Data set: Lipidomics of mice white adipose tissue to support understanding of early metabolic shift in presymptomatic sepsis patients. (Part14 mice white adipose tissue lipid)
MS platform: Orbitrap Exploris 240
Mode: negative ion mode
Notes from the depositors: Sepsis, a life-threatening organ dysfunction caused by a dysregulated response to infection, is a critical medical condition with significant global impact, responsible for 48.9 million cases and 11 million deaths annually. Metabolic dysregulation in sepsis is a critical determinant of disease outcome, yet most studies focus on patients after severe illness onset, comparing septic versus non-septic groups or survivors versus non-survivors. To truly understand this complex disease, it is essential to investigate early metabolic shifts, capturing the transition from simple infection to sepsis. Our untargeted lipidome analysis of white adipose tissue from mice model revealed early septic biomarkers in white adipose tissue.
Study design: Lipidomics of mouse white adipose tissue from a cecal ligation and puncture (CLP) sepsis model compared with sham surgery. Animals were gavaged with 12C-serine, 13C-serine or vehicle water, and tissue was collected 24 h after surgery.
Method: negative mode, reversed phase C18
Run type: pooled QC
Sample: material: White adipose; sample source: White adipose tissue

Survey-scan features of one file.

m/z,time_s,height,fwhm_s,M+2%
809.037,381,3.1e6,7,-
897.153,381,2.3e6,7,-
804.104,381,2.2e6,7,-
800.544,381,1.4e6,8,-
1421.264,381,8.8e5,5,-
784.098,381,5.5e5,3,-
946.018,382,5.8e5,9,-
871.532,382,5.7e5,6,-
849.111,383,1.0e6,6,60
875.150,383,6.1e5,8,-
1420.263,383,5.4e5,6,-
768.188,383,4.8e5,8,39
776.066,383,4.1e5,8,-
742.154,383,4.0e5,4,-
803.102,383,3.0e6,8,-
898.153,383,1.0e6,6,-
942.022,383,6.8e5,10,-
655.159,383,5.1e5,9,-
854.134,383,4.6e5,8,-
1020.020,383,4.5e5,7,-
826.560,384,3.0e6,8,-
1030.048,384,9.2e5,7,-
655.069,384,7.4e5,5,35
855.132,384,7.1e5,8,-
1010.130,384,6.3e5,9,-
880.156,384,5.5e5,8,101
932.141,384,4.4e5,9,-
1022.020,384,4.3e5,4,-
773.145,384,3.8e5,4,-
957.150,384,3.4e5,6,-
935.125,385,1.1e6,8,23
1011.124,385,6.8e5,10,-
714.147,385,6.3e5,6,-
930.132,385,5.9e5,5,-
994.047,385,3.5e5,8,-
953.052,385,1.5e6,10,-
933.125,385,1.5e6,9,-
967.173,385,9.7e5,8,76
853.134,385,6.5e5,8,-
1038.078,385,4.7e5,7,78
958.147,385,3.5e5,3,-
570.474,386,1.0e6,6,-
964.076,386,1.0e6,9,-
713.146,386,7.6e5,7,-
1028.050,386,7.3e5,8,-
868.188,386,5.4e5,7,-
856.132,386,4.3e5,7,-
952.177,386,3.8e5,8,-
524.468,386,3.4e5,5,-
878.128,386,9.2e5,14,-
1007.148,386,7.1e5,8,92
712.492,386,6.0e5,7,-
979.132,386,5.7e5,10,-
1103.069,386,4.9e5,6,74
1083.146,386,3.5e5,6,76
560.445,386,3.1e5,5,-
892.086,387,4.2e5,6,81
1102.067,387,4.1e5,8,-
894.203,387,3.8e5,7,56
235.926,387,3.3e5,8,-
206.973,388,1.3e6,7,-
873.160,388,4.0e5,7,-
870.184,388,3.7e5,6,41
962.078,388,1.8e6,10,-
954.048,388,1.8e6,10,-
934.127,388,1.1e6,12,-
769.149,388,5.4e5,5,-
788.072,388,4.8e5,4,68
780.042,388,3.2e5,4,45
952.051,389,2.0e6,9,-
980.133,389,3.2e5,7,-
944.020,390,7.9e5,12,-
618.450,390,6.4e5,5,-
870.045,391,6.5e5,4,-
954.123,391,5.2e5,4,-
754.177,391,5.2e5,3,-
507.121,391,5.0e5,10,-
940.161,392,1.1e6,5,-
744.496,392,9.0e5,5,-
823.063,392,2.5e6,10,26
813.033,392,2.5e6,9,-
756.174,392,1.4e6,12,-
826.100,392,9.8e5,11,-
868.046,392,7.2e5,10,-
661.108,393,3.0e6,8,-
803.140,393,2.7e6,8,-
1423.261,393,1.7e6,9,-
878.076,393,1.1e6,11,-
953.121,393,8.1e5,7,-
841.071,393,7.8e5,8,-
785.098,393,7.7e5,10,-
729.220,393,7.0e5,7,-
843.067,393,6.2e5,7,-
774.143,393,6.0e5,10,-
751.159,394,1.9e6,8,-
1420.262,394,1.6e6,9,-
817.072,394,1.0e6,9,-
766.096,394,9.7e5,7,-
777.064,394,9.4e5,11,-
806.040,394,7.8e5,7,-
